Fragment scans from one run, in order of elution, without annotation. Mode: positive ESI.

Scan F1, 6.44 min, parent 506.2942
[55.056,6.3%] [67.056,5.4%] [79.057,5.6%] [81.072,9.9%] [85.067,3.9%] [91.057,7.9%]
[93.073,10.6%] [95.089,13.6%] [101.063,4.5%] [105.073,11.5%] [107.089,15.7%] [109.105,7.3%]
[119.089,10.1%] [121.105,6.2%] [131.090,8.0%] [133.105,9.1%] [135.121,3.9%] [143.090,4.7%]
[145.106,12.4%] [147.121,6.7%] [157.106,8.1%] [159.122,8.2%] [161.138,5.7%] [165.095,3.4%]
[171.122,5.5%] [185.138,6.4%] [187.154,3.9%] [199.155,5.9%] [213.170,8.8%] [227.150,3.8%]
[227.186,3.9%] [273.194,3.5%] [337.262,6.5%] [355.274,100.0%] [373.284,87.0%] [407.303,3.5%]

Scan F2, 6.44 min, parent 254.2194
[55.056,23.7%] [57.035,10.8%] [57.072,6.3%] [67.056,62.5%] [69.072,21.7%] [79.057,20.8%]
[81.072,69.4%] [83.088,10.9%] [91.057,9.4%] [93.073,30.3%] [95.088,100.0%] [97.104,10.3%]
[107.089,10.5%] [109.105,60.2%] [121.105,26.3%] [123.120,13.4%] [135.121,24.1%] [201.170,13.0%]
[210.248,6.0%] [219.182,7.6%] [236.150,5.6%] [237.192,46.7%] [238.099,5.7%] [254.219,16.5%]

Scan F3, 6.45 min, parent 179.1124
[57.035,97.4%] [73.031,17.3%] [112.878,6.4%] [151.080,35.1%] [179.112,100.0%]

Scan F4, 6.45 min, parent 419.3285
[53.004,5.5%] [57.072,45.0%] [59.061,5.9%] [71.088,100.0%] [71.952,7.3%] [85.104,63.2%]
[85.109,10.2%] [95.089,9.7%] [127.153,8.4%] [135.041,6.9%] [149.028,83.5%]

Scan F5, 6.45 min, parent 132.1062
[69.072,6.8%] [79.001,3.3%] [86.099,100.0%] [88.007,43.8%] [89.005,29.4%] [97.012,17.7%]
[98.010,9.0%] [115.968,7.0%] [116.975,2.3%] [117.963,3.9%] [118.971,2.6%]

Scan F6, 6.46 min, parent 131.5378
[69.072,6.8%] [79.001,5.7%] [86.099,100.0%] [88.007,65.8%] [89.118,2.2%] [97.012,33.1%]
[115.968,10.8%] [116.975,5.2%]

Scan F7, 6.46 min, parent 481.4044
[60.046,6.4%] [67.056,4.2%] [74.062,5.6%] [81.072,19.0%] [84.047,7.1%] [93.073,9.7%]
[95.089,13.1%] [107.089,7.1%] [109.104,7.7%] [121.105,7.6%] [149.101,100.0%] [174.109,7.9%]
[175.117,11.5%] [189.133,54.7%] [203.148,6.4%] [206.108,5.9%] [210.067,4.5%] [247.306,4.4%]
[345.232,4.6%] [398.259,5.5%] [409.361,11.3%] [427.369,18.2%] [445.354,7.5%] [463.360,22.6%]

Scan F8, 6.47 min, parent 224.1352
[53.041,1.7%] [56.944,3.7%] [58.067,14.2%] [60.083,6.5%] [72.939,2.7%] [73.067,1.6%]
[79.057,20.4%] [91.057,15.1%] [93.073,61.9%] [95.052,3.0%] [97.972,3.7%] [103.057,1.9%]
[105.048,2.9%] [113.967,16.4%] [114.952,1.5%] [119.053,6.7%] [121.068,22.4%] [131.978,2.4%]
[141.963,9.6%] [155.979,4.4%] [159.974,9.3%] [165.060,39.9%] [177.961,1.8%] [200.978,3.6%]
[224.135,100.0%]

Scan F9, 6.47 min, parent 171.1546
[55.056,21.3%] [69.072,4.6%] [72.047,100.0%] [75.059,2.6%] [76.927,2.5%] [83.088,27.1%]
[85.031,2.9%] [89.074,89.6%] [100.115,3.6%] [111.084,6.8%] [171.154,83.4%]

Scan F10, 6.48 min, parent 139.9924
[57.937,31.3%] [58.067,22.7%] [83.063,9.0%] [116.976,100.0%]

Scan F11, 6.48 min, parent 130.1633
[53.004,1.4%] [54.935,1.3%] [57.072,7.2%] [74.026,8.3%] [74.099,11.2%] [78.001,5.5%]
[84.083,4.1%] [86.099,1.2%] [87.007,30.2%] [88.115,49.7%] [96.012,1.4%] [113.967,6.5%]
[130.163,100.0%]

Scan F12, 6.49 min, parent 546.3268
[55.056,6.0%] [67.056,6.0%] [69.072,5.5%] [79.057,4.0%] [81.072,7.8%] [93.073,6.6%]
[95.088,11.2%] [97.068,3.8%] [97.104,6.5%] [105.073,9.5%] [107.089,7.6%] [109.105,8.1%]
[119.089,9.0%] [121.105,3.9%] [123.121,3.5%] [125.100,4.3%] [133.105,5.7%] [143.090,5.2%]
[145.106,11.7%] [147.121,5.2%] [157.106,6.4%] [159.121,14.7%] [169.106,5.2%] [171.122,3.6%]
[183.123,3.9%] [185.138,3.5%] [197.139,6.1%] [199.154,3.4%] [211.154,5.5%] [239.186,5.3%]
[253.203,4.0%] [269.197,6.7%] [300.828,3.8%] [395.306,43.6%] [413.317,100.0%] [466.367,58.2%]

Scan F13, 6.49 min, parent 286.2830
[55.056,14.1%] [56.051,12.8%] [57.072,7.7%] [60.046,2.4%] [67.056,11.4%] [69.072,10.9%]
[71.088,3.1%] [79.057,6.4%] [81.072,10.9%] [82.068,3.8%] [83.088,6.9%] [93.073,5.6%]
[95.089,9.4%] [97.104,2.6%] [107.089,2.4%] [109.105,2.6%] [197.196,2.5%] [238.260,11.1%]
[250.261,6.7%] [268.271,100.0%]

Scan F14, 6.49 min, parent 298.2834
[55.056,13.4%] [56.051,9.4%] [57.072,3.8%] [58.031,2.9%] [67.056,17.5%] [68.052,3.3%]
[69.072,11.4%] [71.088,5.1%] [79.057,4.7%] [81.072,11.1%] [82.067,4.8%] [83.088,5.6%]
[85.089,2.7%] [91.057,5.1%] [93.073,5.5%] [95.088,11.3%] [96.117,3.2%] [105.073,4.6%]
[109.104,4.2%] [121.105,4.1%] [133.069,4.1%] [134.072,11.1%] [135.952,3.0%] [143.903,3.3%]
[250.260,6.9%] [273.911,2.9%] [280.242,6.1%] [280.272,100.0%]

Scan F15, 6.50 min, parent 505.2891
[55.056,6.5%] [58.997,20.3%] [67.056,30.7%] [69.072,6.9%] [76.024,91.2%] [79.057,39.1%]
[81.072,22.8%] [86.993,7.1%] [91.057,49.6%] [93.073,25.5%] [95.089,15.9%] [105.073,28.8%]
[107.089,12.5%] [109.105,6.8%] [115.058,5.4%] [116.020,45.6%] [117.073,23.7%] [119.089,18.6%]
[121.105,10.7%] [129.074,21.0%] [131.090,23.2%] [133.105,9.1%] [141.074,7.6%] [143.090,16.5%]
[144.016,27.0%] [145.106,14.5%] [155.090,7.5%] [157.106,10.9%] [159.122,7.4%] [162.027,97.7%]
[169.106,7.7%] [171.122,6.4%] [179.054,100.0%] [185.139,5.2%] [197.139,6.7%] [505.289,5.9%]

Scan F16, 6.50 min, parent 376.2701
[57.072,39.1%] [99.047,1.4%] [125.075,3.6%] [126.059,2.8%] [191.122,1.0%] [208.151,1.3%]
[209.135,10.2%] [218.135,2.9%] [219.118,1.6%] [241.974,1.0%] [246.253,1.1%] [260.159,1.6%]
[275.183,6.5%] [292.211,6.2%] [293.195,6.1%] [302.195,12.3%] [358.258,1.1%] [376.270,100.0%]

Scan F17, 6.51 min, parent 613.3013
[55.056,5.2%] [79.057,5.7%] [81.072,13.5%] [91.057,5.5%] [93.073,9.2%] [95.088,8.7%]
[105.073,10.3%] [107.089,10.9%] [109.104,5.3%] [119.089,11.9%] [121.105,6.1%] [126.026,82.5%]
[133.105,10.6%] [143.090,6.1%] [145.105,10.5%] [147.121,5.7%] [157.106,13.1%] [159.122,15.4%]
[161.137,6.3%] [171.123,7.3%] [185.139,11.6%] [197.138,5.2%] [199.154,15.3%] [208.070,14.2%]
[209.139,24.5%] [211.154,10.0%] [213.170,14.8%] [223.155,5.4%] [227.150,20.2%] [227.186,6.4%]
[319.251,24.4%] [337.262,40.4%] [462.281,100.0%] [480.292,51.8%] [498.304,45.6%] [516.314,18.2%]

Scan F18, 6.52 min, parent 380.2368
[55.056,2.6%] [67.056,6.3%] [69.072,22.9%] [75.029,73.0%] [79.057,2.5%] [81.072,7.3%]
[91.057,2.4%] [92.056,20.3%] [93.073,5.3%] [95.088,10.5%] [105.073,3.8%] [107.089,2.4%]
[109.104,2.2%] [111.120,12.2%] [121.104,2.1%] [123.084,11.5%] [135.084,4.2%] [139.116,7.3%]
[151.080,100.0%] [173.101,2.6%] [175.115,2.7%] [177.096,6.9%] [182.160,3.9%] [187.117,2.2%]
[188.116,2.8%] [189.096,2.7%] [191.112,38.1%] [203.113,4.8%] [205.128,3.0%] [230.164,49.8%]
[242.164,10.3%] [261.195,2.1%] [271.178,12.0%] [289.188,5.6%] [380.240,19.8%]

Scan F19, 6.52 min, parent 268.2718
[55.056,9.7%] [56.051,13.5%] [57.072,7.2%] [67.056,7.7%] [68.052,2.6%] [69.072,8.5%]
[71.088,2.6%] [79.057,5.6%] [81.072,5.7%] [83.088,7.5%] [93.073,4.4%] [95.088,6.8%]
[109.104,3.2%] [116.096,2.4%] [119.919,2.4%] [166.808,3.0%] [238.259,11.6%] [245.137,2.3%]
[250.260,8.4%] [268.271,100.0%]

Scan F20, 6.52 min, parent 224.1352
[53.040,2.0%] [56.944,3.8%] [58.067,14.9%] [60.083,6.6%] [72.939,3.1%] [73.067,1.9%]
[77.041,2.9%] [79.057,21.4%] [84.940,1.6%] [91.057,21.9%] [93.073,66.8%] [95.052,3.4%]
[97.972,3.6%] [103.058,3.3%] [105.048,3.9%] [113.967,20.4%] [114.952,1.8%] [119.053,6.9%]
[121.068,21.7%] [131.978,2.6%] [141.962,9.6%] [155.980,3.5%] [159.974,10.1%] [165.060,38.9%]
[177.961,2.5%] [200.978,5.9%] [224.135,100.0%]

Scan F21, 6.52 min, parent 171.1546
[55.056,22.5%] [62.887,2.2%] [69.072,2.3%] [72.047,100.0%] [78.082,2.8%] [83.052,2.3%]
[83.088,28.1%] [89.074,83.1%] [100.115,2.9%] [127.141,2.8%] [143.882,2.6%] [171.154,77.4%]

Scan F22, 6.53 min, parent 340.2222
[55.056,6.4%] [57.072,100.0%] [71.088,8.0%] [81.072,14.4%] [83.088,6.2%] [93.072,7.8%]
[97.068,5.4%] [105.073,7.3%] [119.090,10.5%] [121.105,17.8%] [131.090,8.6%] [133.105,23.3%]
[147.121,15.6%] [149.101,14.9%] [149.137,7.2%] [157.105,10.0%] [161.101,10.0%] [161.138,6.7%]
[163.116,11.3%] [175.117,9.1%] [193.128,9.8%] [203.113,7.4%] [211.139,23.9%] [217.165,8.7%]
[249.192,16.0%] [267.203,50.6%] [277.186,15.9%] [292.868,6.3%] [295.200,55.0%]

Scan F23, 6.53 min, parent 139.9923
[57.937,29.0%] [58.067,21.6%] [81.035,4.5%] [83.063,10.2%] [88.904,6.3%] [94.069,4.5%]
[96.083,6.5%] [98.987,5.3%] [101.875,5.6%] [116.975,100.0%]

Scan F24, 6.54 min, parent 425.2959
[69.072,20.0%] [75.029,75.9%] [81.072,7.9%] [85.065,4.1%] [92.055,25.9%] [93.073,5.2%]
[95.088,13.0%] [105.073,5.0%] [107.089,7.3%] [111.120,13.6%] [121.104,5.8%] [123.084,5.9%]
[135.084,5.4%] [139.116,13.1%] [149.101,6.6%] [151.080,93.9%] [166.987,4.4%] [173.101,6.3%]
[175.118,5.7%] [177.097,8.2%] [182.159,5.2%] [189.133,10.0%] [191.113,38.7%] [194.159,4.7%]
[205.128,5.4%] [225.819,5.3%] [230.164,44.1%] [261.031,4.9%] [271.177,10.7%] [332.227,6.2%]
[362.225,5.0%] [380.237,100.0%]

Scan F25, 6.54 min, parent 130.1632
[57.072,8.2%] [59.041,1.2%] [74.026,6.5%] [74.099,11.0%] [78.001,7.5%] [84.083,3.1%]
[86.009,1.2%] [86.099,2.2%] [87.007,28.5%] [88.115,51.2%] [113.967,7.9%] [130.163,100.0%]

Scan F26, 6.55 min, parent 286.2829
[55.056,8.9%] [56.051,15.1%] [57.072,9.8%] [67.056,8.5%] [69.072,9.5%] [71.087,4.3%]
[79.057,7.9%] [81.072,11.1%] [82.068,4.0%] [83.088,5.9%] [93.073,7.0%] [95.089,4.4%]
[107.089,5.7%] [109.105,3.2%] [121.105,6.8%] [238.261,8.1%] [250.260,8.1%] [268.272,100.0%]

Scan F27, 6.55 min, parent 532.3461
[55.056,11.8%] [57.072,9.0%] [67.056,16.0%] [69.072,22.0%] [79.056,10.8%] [81.072,29.5%]
[83.088,18.7%] [93.073,13.8%] [95.088,30.6%] [105.073,19.7%] [107.089,16.5%] [109.104,100.0%]
[119.089,11.0%] [127.116,61.1%] [131.089,11.9%] [133.105,8.9%] [143.090,14.8%] [145.105,23.8%]
[157.106,15.3%] [159.122,15.3%] [169.106,20.6%] [171.122,14.4%] [173.138,10.3%] [183.122,13.8%]
[185.138,10.0%] [197.138,17.9%] [213.169,13.8%] [225.171,15.5%] [227.186,11.0%] [251.188,35.2%]
[253.202,13.0%] [255.218,28.0%] [269.197,10.7%] [363.316,96.2%] [381.325,83.1%] [399.338,79.4%]

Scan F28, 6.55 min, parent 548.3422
[55.056,7.0%] [67.056,6.2%] [79.056,7.7%] [81.072,18.4%] [83.088,6.0%] [91.057,4.9%]
[93.073,10.9%] [95.088,16.2%] [97.104,15.5%] [105.073,15.6%] [107.089,19.1%] [109.105,10.7%]
[119.089,14.9%] [121.105,7.5%] [123.121,5.4%] [131.090,7.4%] [133.105,10.8%] [135.121,5.2%]
[143.090,5.2%] [145.105,20.2%] [147.121,12.0%] [157.106,10.2%] [159.122,12.5%] [161.138,5.1%]
[171.122,5.9%] [173.137,6.3%] [175.153,4.2%] [199.154,4.8%] [213.171,14.8%] [215.186,5.1%]
[227.186,8.0%] [241.202,4.9%] [255.218,5.7%] [397.322,81.8%] [415.277,6.0%] [415.332,100.0%]

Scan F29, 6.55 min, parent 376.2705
[57.072,42.3%] [95.089,0.9%] [125.075,4.6%] [126.058,3.4%] [191.124,1.2%] [208.151,2.0%]
[209.135,9.1%] [218.135,3.1%] [219.119,1.9%] [275.184,6.2%] [292.210,5.7%] [293.194,6.8%]
[302.195,15.1%] [358.260,1.2%] [376.270,100.0%]

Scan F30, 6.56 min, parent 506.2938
[55.056,8.8%] [61.916,3.9%] [67.056,8.1%] [69.072,4.7%] [79.057,6.6%] [81.072,12.7%]
[93.073,12.6%] [95.088,15.3%] [99.047,4.6%] [105.073,15.8%] [107.089,12.1%] [109.105,10.6%]
[117.074,5.1%] [119.089,12.3%] [121.105,8.7%] [123.084,6.3%] [131.089,11.5%] [133.105,11.7%]
[135.121,4.8%] [143.090,5.2%] [143.826,4.4%] [145.105,11.0%] [147.121,9.4%] [157.105,6.4%]
[159.122,17.7%] [161.137,5.4%] [171.122,5.8%] [173.138,6.7%] [185.138,5.8%] [199.154,8.0%]
[201.169,4.9%] [213.171,6.7%] [214.754,4.8%] [355.273,100.0%] [373.285,75.8%] [487.917,5.6%]

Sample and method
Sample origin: Mus musculus
Mass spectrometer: Q Exactive
Study: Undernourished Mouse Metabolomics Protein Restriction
